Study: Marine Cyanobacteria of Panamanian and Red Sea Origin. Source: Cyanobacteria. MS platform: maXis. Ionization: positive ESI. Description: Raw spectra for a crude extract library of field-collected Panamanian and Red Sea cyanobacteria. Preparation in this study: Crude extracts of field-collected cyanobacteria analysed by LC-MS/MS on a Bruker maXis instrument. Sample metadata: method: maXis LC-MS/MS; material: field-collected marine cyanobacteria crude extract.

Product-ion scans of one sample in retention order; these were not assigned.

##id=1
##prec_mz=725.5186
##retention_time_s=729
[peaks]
'725.517' '100'
'497.310' '16'
'498.311' '10'
'685.441' '10'
'722.518' '9'
'359.260' '8'
'469.276' '8'
'285.244' '8'
'97.034' '6'
'116.070' '5'
'722.659' '5'
'721.631' '5'
'313.273' '4'
'364.266' '4'
'583.518' '4'
'365.258' '4'
'145.054' '4'
'721.528' '4'
'723.627' '3'
'495.275' '3'
'723.585' '3'
'145.099' '3'
//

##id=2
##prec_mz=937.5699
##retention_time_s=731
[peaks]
'627.245' '100'
'937.571' '78'
'628.245' '42'
'659.270' '29'
'609.234' '22'
'492.211' '14'
'551.228' '13'
'660.273' '11'
'595.215' '11'
'523.228' '11'
'629.254' '11'
'905.549' '10'
'541.245' '10'
'493.213' '10'
'599.248' '9'
'533.220' '9'
'432.193' '9'
'615.281' '9'
'253.134' '8'
'906.542' '7'
'600.243' '6'
'661.288' '6'
//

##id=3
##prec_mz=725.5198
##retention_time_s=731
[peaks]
'725.515' '100'
'313.270' '28'
'685.430' '25'
'723.660' '19'
'721.541' '17'
'469.276' '14'
'359.262' '10'
'721.643' '9'
'498.307' '9'
'722.645' '8'
'314.275' '8'
'381.322' '8'
'380.311' '8'
'497.310' '7'
'722.515' '7'
'365.234' '7'
'583.510' '7'
'723.506' '7'
'335.191' '7'
'143.094' '6'
'302.295' '6'
'185.132' '6'
//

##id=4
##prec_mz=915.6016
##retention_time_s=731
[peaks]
'915.599' '100'
'659.359' '17'
'610.266' '12'
'641.264' '11'
'582.234' '11'
'609.242' '10'
'640.274' '10'
'224.174' '9'
'233.171' '9'
'277.146' '9'
'564.220' '9'
'177.145' '8'
'535.231' '8'
'639.252' '8'
'752.527' '8'
'466.259' '8'
'308.320' '8'
'753.556' '7'
'593.261' '7'
'751.524' '7'
'563.224' '6'
'497.290' '6'
//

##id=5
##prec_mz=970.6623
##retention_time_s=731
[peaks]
'970.654' '100'
'968.580' '22'
'967.580' '19'
'910.619' '18'
'420.195' '14'
'911.639' '14'
'938.550' '13'
'418.179' '12'
'400.177' '11'
'372.180' '11'
'688.288' '11'
'661.226' '10'
'913.674' '10'
'967.493' '10'
'847.547' '10'
'966.561' '10'
'595.225' '10'
'639.244' '9'
'611.271' '9'
'801.577' '9'
'217.151' '8'
'628.254' '8'
//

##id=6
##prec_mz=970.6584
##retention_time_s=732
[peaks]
'970.655' '100'
'418.183' '21'
'911.637' '15'
'967.584' '15'
'910.638' '12'
'798.548' '12'
'968.586' '10'
'373.183' '10'
'400.173' '10'
'420.193' '9'
'474.249' '9'
'659.254' '8'
'305.108' '8'
'351.112' '8'
'390.191' '8'
'402.167' '8'
'625.254' '8'
'372.180' '8'
'414.213' '7'
'913.679' '7'
'283.145' '7'
'489.984' '7'
//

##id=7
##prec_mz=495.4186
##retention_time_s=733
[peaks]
'495.416' '100'
'489.777' '4'
//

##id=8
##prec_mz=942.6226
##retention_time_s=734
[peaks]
'628.246' '100'
'938.573' '100'
'942.619' '99'
'939.573' '89'
'627.243' '54'
'660.276' '35'
'659.273' '34'
'610.236' '26'
'940.576' '24'
'524.231' '23'
'629.250' '21'
'659.360' '19'
'906.542' '18'
'253.135' '16'
'552.231' '15'
'661.279' '15'
'660.357' '13'
'616.282' '13'
'551.222' '12'
'581.237' '11'
'615.294' '11'
'642.270' '11'
//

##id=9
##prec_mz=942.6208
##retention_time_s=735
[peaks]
'938.573' '100'
'939.576' '89'
'628.249' '79'
'942.620' '72'
'627.244' '63'
'660.274' '38'
'661.279' '27'
'940.588' '24'
'659.271' '24'
'629.251' '22'
'254.139' '18'
'610.233' '18'
'600.256' '16'
'626.228' '15'
'540.226' '15'
'492.214' '14'
'659.341' '14'
'906.540' '13'
'611.236' '12'
'522.225' '11'
'493.220' '11'
'253.136' '11'
//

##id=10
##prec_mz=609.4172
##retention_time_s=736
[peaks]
'609.416' '100'
'369.199' '4'
'310.280' '3'
'441.230' '3'
'442.242' '2'
//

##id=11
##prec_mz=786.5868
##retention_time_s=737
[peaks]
'786.585' '100'
'674.453' '38'
'279.086' '34'
'235.101' '31'
'677.423' '31'
'678.429' '29'
'784.570' '28'
'280.093' '23'
'233.081' '21'
'596.425' '21'
'784.037' '20'
'729.526' '18'
'547.295' '16'
'335.145' '16'
'444.192' '15'
'675.463' '15'
'509.843' '14'
'205.086' '14'
'617.394' '13'
'365.277' '12'
'565.297' '11'
'679.447' '11'
//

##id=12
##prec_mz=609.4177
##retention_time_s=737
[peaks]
'609.418' '100'
'441.226' '5'
'607.489' '2'
'442.238' '2'
'606.434' '2'
'369.204' '2'
'607.410' '1'
'113.020' '1'
'175.150' '1'
'148.122' '1'
'370.213' '1'
'598.935' '1'
'606.359' '1'
'607.203' '1'
//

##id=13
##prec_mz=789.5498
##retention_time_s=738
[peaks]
'789.549' '100'
'786.589' '14'
'787.585' '11'
'279.085' '10'
'729.529' '8'
'677.423' '8'
'297.101' '8'
'617.398' '8'
'233.081' '5'
'565.296' '5'
'675.457' '4'
'207.104' '4'
'235.095' '4'
'217.086' '4'
'205.085' '3'
'730.530' '3'
'505.277' '3'
'305.176' '3'
'444.185' '3'
'678.429' '3'
'251.093' '2'
'674.458' '2'
//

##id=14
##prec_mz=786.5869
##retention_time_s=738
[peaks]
'786.585' '100'
'279.087' '69'
'677.422' '59'
'729.527' '46'
'617.401' '44'
'235.095' '34'
'784.559' '30'
'297.096' '27'
'233.080' '27'
'730.527' '21'
'189.091' '19'
'674.456' '18'
'505.277' '17'
'678.423' '17'
'251.091' '16'
'217.084' '16'
'280.088' '15'
'208.104' '11'
'565.300' '11'
'207.102' '11'
'184.072' '11'
'518.355' '10'
//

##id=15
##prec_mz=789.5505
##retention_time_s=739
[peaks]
'789.549' '100'
'279.087' '18'
'729.526' '13'
'786.583' '9'
'207.101' '9'
'617.402' '8'
'787.586' '7'
'297.097' '7'
'677.424' '6'
'730.528' '5'
'235.095' '5'
'505.276' '4'
'261.075' '4'
'233.082' '4'
'678.431' '3'
'217.084' '3'
'618.404' '3'
'674.461' '3'
'251.091' '2'
'189.089' '2'
'353.158' '2'
'565.300' '2'
//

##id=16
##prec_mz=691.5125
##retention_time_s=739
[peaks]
'691.511' '100'
'689.496' '50'
'579.390' '18'
'577.375' '14'
'580.386' '11'
'352.285' '10'
'688.459' '6'
'449.247' '5'
'578.374' '5'
'581.399' '5'
'689.662' '5'
'523.387' '4'
'688.611' '4'
//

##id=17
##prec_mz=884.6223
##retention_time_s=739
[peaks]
'884.621' '100'
'777.552' '21'
'778.553' '14'
'772.494' '13'
'779.545' '13'
'375.173' '12'
'824.598' '12'
'217.108' '11'
'298.761' '11'
'302.174' '10'
'374.160' '10'
'497.305' '10'
'376.167' '9'
'484.777' '9'
'317.178' '9'
'645.493' '8'
'392.165' '8'
'777.479' '8'
'347.167' '8'
'712.474' '8'
'825.597' '8'
'564.993' '8'
//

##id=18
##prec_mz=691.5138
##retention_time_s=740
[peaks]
'691.513' '100'
'689.496' '24'
'579.388' '16'
'580.392' '9'
'107.083' '7'
'688.551' '6'
'577.372' '6'
'467.263' '5'
'468.269' '5'
'505.307' '4'
'126.006' '4'
'391.746' '4'
'449.247' '4'
'279.060' '4'
'688.682' '4'
'689.439' '3'
'435.289' '3'
'635.472' '3'
'465.253' '2'
//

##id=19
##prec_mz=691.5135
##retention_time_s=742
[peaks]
'691.512' '100'
'689.498' '36'
'579.384' '34'
'580.386' '12'
'578.373' '12'
'577.370' '11'
'465.250' '10'
'353.133' '5'
'467.264' '5'
'688.559' '4'
'435.287' '4'
'688.518' '4'
'668.463' '4'
'169.097' '4'
'449.305' '4'
'206.127' '4'
'217.944' '4'
'466.254' '4'
'335.103' '4'
'554.454' '3'
'667.784' '3'
'128.034' '3'
//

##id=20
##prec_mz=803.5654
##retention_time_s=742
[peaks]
'803.566' '100'
'497.307' '14'
'547.319' '12'
'498.314' '10'
'145.051' '8'
'184.075' '7'
'548.331' '4'
'549.327' '4'
'801.559' '4'
'409.986' '3'
'109.101' '3'
'263.253' '3'
'800.638' '3'
'97.027' '3'
'499.315' '3'
'799.628' '2'
'363.295' '2'
'448.240' '2'
//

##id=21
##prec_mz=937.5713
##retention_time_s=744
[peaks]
'627.247' '100'
'659.273' '81'
'937.570' '66'
'492.213' '59'
'599.251' '37'
'628.248' '36'
'404.198' '26'
'660.276' '25'
'523.234' '25'
'432.191' '21'
'493.216' '17'
'600.253' '14'
'609.234' '10'
'629.251' '9'
'661.280' '8'
'524.238' '8'
'253.133' '8'
'460.190' '7'
'405.200' '7'
'491.205' '6'
'433.196' '6'
'494.218' '4'
//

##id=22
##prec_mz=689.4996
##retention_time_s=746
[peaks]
'689.496' '100'
'577.370' '29'
'579.393' '29'
'687.000' '20'
'687.504' '15'
'447.234' '14'
'604.512' '13'
'266.295' '13'
'467.278' '13'
'686.457' '13'
'670.901' '12'
'305.158' '12'
'348.253' '12'
'605.491' '9'
'465.247' '8'
'685.430' '8'
'195.062' '8'
'353.112' '8'
'466.247' '8'
//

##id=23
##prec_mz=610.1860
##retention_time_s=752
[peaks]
'355.072' '100'
'610.185' '74'
'299.062' '44'
'356.068' '44'
'285.009' '40'
'221.085' '33'
'281.051' '26'
'266.998' '24'
'239.095' '23'
'149.044' '19'
'167.055' '17'
'357.067' '12'
'240.099' '12'
'344.975' '11'
'373.079' '11'
'345.968' '11'
'147.068' '11'
'400.986' '9'
'222.082' '9'
'241.094' '9'
'418.996' '8'
'287.009' '8'
//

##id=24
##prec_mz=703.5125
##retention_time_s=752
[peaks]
'703.511' '100'
'591.388' '18'
'592.394' '15'
'479.258' '8'
'593.409' '6'
'535.318' '5'
'480.251' '4'
'103.085' '3'
'461.250' '3'
'337.224' '3'
'367.135' '3'
'536.332' '3'
'701.593' '3'
'701.384' '2'
'368.143' '2'
//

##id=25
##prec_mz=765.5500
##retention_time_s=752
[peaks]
'765.549' '100'
'497.309' '16'
'498.311' '9'
'509.308' '9'
'637.396' '8'
'207.059' '6'
'499.312' '6'
'703.514' '6'
'313.285' '5'
'409.222' '5'
//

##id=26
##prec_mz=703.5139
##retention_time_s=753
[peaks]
'703.513' '100'
'591.387' '22'
'592.391' '10'
'479.263' '9'
'480.262' '3'
'593.395' '3'
'461.251' '2'
'496.319' '2'
'367.137' '1'
'647.461' '1'
'538.500' '1'
'616.477' '1'
'368.140' '1'
'701.530' '1'
'405.180' '1'
'594.413' '1'
'701.578' '1'
'701.476' '1'
'481.264' '1'
'462.254' '1'
//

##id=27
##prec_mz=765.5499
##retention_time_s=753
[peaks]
'765.549' '100'
'497.310' '22'
'498.309' '10'
'313.272' '7'
'509.310' '6'
'763.622' '6'
'511.329' '5'
'97.068' '5'
'499.316' '5'
'109.102' '4'
'239.232' '4'
'763.504' '4'
'146.120' '4'
'184.074' '3'
'185.042' '3'
'762.632' '3'
'439.434' '3'
'325.281' '3'
//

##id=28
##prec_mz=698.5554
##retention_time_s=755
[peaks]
'591.388' '100'
'479.261' '44'
'181.053' '19'
'253.072' '19'
'439.270' '19'
'551.386' '13'
'327.143' '13'
'535.330' '12'
'352.288' '12'
'207.064' '11'
'163.070' '11'
'107.091' '9'
'161.067' '9'
'271.082' '8'
'682.549' '8'
'162.065' '8'
'627.413' '8'
'403.234' '8'
'696.612' '8'
'367.130' '7'
'182.046' '7'
'235.058' '7'
//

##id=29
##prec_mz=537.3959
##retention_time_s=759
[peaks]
'537.395' '100'
'254.286' '3'
'535.283' '2'
'453.533' '1'
'206.035' '1'
'520.877' '1'
'255.280' '1'
'370.212' '1'
'283.207' '1'
//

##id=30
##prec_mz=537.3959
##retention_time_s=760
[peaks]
'537.395' '100'
'474.117' '3'
//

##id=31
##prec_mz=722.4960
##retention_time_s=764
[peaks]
'663.454' '100'
'685.434' '93'
'495.267' '82'
'664.455' '60'
'551.331' '40'
'496.270' '34'
'686.438' '27'
'439.204' '17'
'665.458' '15'
'607.395' '15'
'552.332' '15'
'440.209' '8'
'608.397' '7'
'553.333' '6'
'497.272' '6'
'383.142' '4'
'664.559' '3'
'666.455' '3'
'687.438' '3'
'359.243' '2'
'442.213' '2'
'609.389' '2'
//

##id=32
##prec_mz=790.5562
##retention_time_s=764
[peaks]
'128.107' '100'
'130.160' '32'
'124.086' '15'
'129.110' '14'
'665.465' '9'
'551.322' '9'
'786.528' '8'
'122.098' '8'
'495.262' '7'
'123.095' '7'
'664.463' '6'
'663.451' '5'
'497.324' '5'
'58.036' '5'
'126.914' '5'
'496.268' '5'
'685.453' '4'
'786.618' '4'
'184.080' '3'
//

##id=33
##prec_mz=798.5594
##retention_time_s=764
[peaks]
'136.112' '100'
'137.110' '21'
'543.883' '17'
'544.377' '14'
'134.097' '14'
'545.864' '10'
'543.371' '9'
'607.391' '7'
'131.158' '6'
'136.899' '6'
'133.075' '6'
'130.159' '5'
'184.075' '5'
'275.058' '5'
'766.592' '5'
'796.632' '5'
'138.109' '5'
'553.325' '5'
'545.354' '4'
'552.348' '4'
'796.589' '4'
//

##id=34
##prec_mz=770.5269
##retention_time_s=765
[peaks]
'108.081' '100'
'109.078' '25'
'110.082' '17'
'495.262' '13'
'664.441' '11'
'728.376' '11'
'770.522' '9'
'727.374' '9'
'663.451' '8'
'111.096' '7'
'726.382' '6'
'551.329' '5'
'607.415' '5'
//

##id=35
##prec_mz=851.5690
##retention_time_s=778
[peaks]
'541.242' '100'
'404.197' '97'
'573.271' '93'
'405.205' '80'
'851.568' '54'
'574.277' '37'
'523.236' '29'
'406.206' '23'
'557.237' '22'
'542.250' '20'
'390.182' '19'
'572.263' '13'
'575.277' '13'
'525.214' '11'
'543.242' '10'
'374.186' '10'
'524.245' '10'
'540.229' '9'
'376.161' '8'
'391.183' '8'
'242.143' '8'
'253.137' '8'
//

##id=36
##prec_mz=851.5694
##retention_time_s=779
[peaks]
'573.271' '100'
'404.198' '68'
'405.204' '58'
'541.245' '57'
'851.569' '53'
'574.273' '31'
'406.209' '22'
'542.249' '18'
'523.236' '16'
'572.261' '16'
'390.184' '15'
'376.167' '10'
'557.243' '9'
'407.209' '8'
'575.279' '8'
'555.258' '6'
'391.182' '6'
'543.241' '6'
'374.185' '5'
'253.134' '4'
'558.239' '4'
'525.219' '4'
//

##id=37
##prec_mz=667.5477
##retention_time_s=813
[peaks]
'667.550' '100'
'446.383' '9'
'665.457' '7'
'665.423' '6'
'664.431' '6'
'565.434' '5'
'665.576' '4'
//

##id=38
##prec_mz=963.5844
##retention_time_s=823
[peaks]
'621.231' '100'
'963.582' '52'
'622.233' '41'
'533.218' '29'
'623.229' '18'
'653.255' '14'
'654.251' '12'
'517.222' '12'
'561.211' '10'
'562.220' '10'
'593.244' '10'
'550.247' '10'
'594.240' '9'
'545.234' '8'
'552.225' '8'
'549.263' '7'
'604.222' '7'
'637.231' '7'
'577.251' '7'
'516.207' '7'
'620.202' '7'
'622.641' '6'
//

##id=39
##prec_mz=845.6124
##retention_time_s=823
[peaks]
'845.608' '100'
'279.085' '26'
'297.096' '23'
'842.641' '19'
'843.652' '14'
'673.457' '13'
'785.586' '11'
'786.591' '11'
'734.492' '8'
'217.086' '7'
'261.079' '6'
'781.579' '6'
'251.091' '5'
'731.543' '5'
'297.065' '5'
'206.086' '5'
'733.488' '5'
'674.461' '5'
'207.093' '5'
'842.501' '4'
'305.166' '4'
'730.515' '4'
//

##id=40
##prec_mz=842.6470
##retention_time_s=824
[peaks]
'279.088' '100'
'842.649' '56'
'785.591' '54'
'261.073' '53'
'297.092' '46'
'840.640' '33'
'217.086' '32'
'207.104' '30'
'673.465' '28'
'733.489' '27'
'222.058' '24'
'561.335' '22'
'840.489' '19'
'189.096' '17'
'193.086' '17'
'734.473' '17'
'280.087' '16'
'562.370' '16'
'674.472' '16'
'235.098' '16'
'251.089' '16'
'838.603' '14'
//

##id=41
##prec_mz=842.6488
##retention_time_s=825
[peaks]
'297.095' '100'
'279.088' '80'
'842.648' '71'
'733.483' '65'
'785.578' '53'
'785.623' '48'
'840.619' '44'
'233.077' '38'
'730.533' '33'
'261.072' '32'
'674.468' '27'
'735.485' '26'
'189.087' '24'
'736.573' '23'
'618.397' '22'
'621.349' '22'
'207.101' '22'
'838.603' '22'
'839.605' '22'
//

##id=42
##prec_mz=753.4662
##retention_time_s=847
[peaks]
'753.468' '100'
'712.376' '13'
'711.379' '12'
'709.382' '9'
'585.270' '7'
'184.074' '7'
'129.995' '6'
'749.530' '5'
'200.115' '5'
'285.161' '4'
'750.567' '4'
'617.505' '4'
'685.427' '3'
'751.626' '3'
'715.453' '3'
//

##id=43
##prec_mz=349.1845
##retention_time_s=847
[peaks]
'349.184' '100'
'347.167' '17'
'129.991' '9'
'121.070' '7'
'347.292' '5'
'347.250' '5'
//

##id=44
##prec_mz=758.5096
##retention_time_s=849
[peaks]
'758.514' '100'
'754.468' '39'
'755.473' '31'
'120.967' '26'
'756.484' '25'
'164.007' '14'
'647.453' '13'
'293.285' '13'
'617.494' '12'
'184.078' '11'
'648.459' '11'
'461.215' '10'
'673.549' '9'
'618.476' '8'
'431.249' '8'
'462.217' '8'
'173.137' '8'
'587.400' '8'
'753.462' '7'
'117.070' '7'
'715.476' '7'
'95.088' '7'
//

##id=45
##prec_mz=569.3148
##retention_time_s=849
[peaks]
'569.312' '100'
'567.305' '15'
'134.086' '8'
'265.966' '7'
'510.259' '7'
'191.177' '7'
'567.622' '5'
//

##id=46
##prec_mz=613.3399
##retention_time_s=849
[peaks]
'613.344' '100'
'611.319' '19'
'610.376' '12'
'611.553' '9'
'309.807' '8'
'241.110' '8'
'611.453' '8'
'611.386' '7'
//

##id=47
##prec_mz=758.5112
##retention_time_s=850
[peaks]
'758.509' '100'
'754.467' '38'
'755.471' '37'
'120.966' '21'
'184.071' '20'
'756.472' '18'
'647.449' '17'
'293.283' '16'
'164.010' '16'
'648.453' '15'
'461.208' '15'
'617.491' '13'
'135.115' '10'
'535.333' '10'
'575.510' '9'
'176.996' '8'
'716.478' '8'
'185.075' '8'
'413.245' '8'
'755.610' '7'
'535.133' '7'
'574.512' '7'
//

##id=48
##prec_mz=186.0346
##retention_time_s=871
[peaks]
'163.018' '100'
'145.007' '41'
'102.995' '16'
'121.008' '16'
'146.016' '14'
'163.937' '13'
'139.017' '12'
'181.029' '11'
'97.969' '10'
'98.966' '9'
'181.951' '8'
'101.017' '7'
'116.969' '6'
'164.026' '6'
'145.930' '6'
'118.940' '5'
//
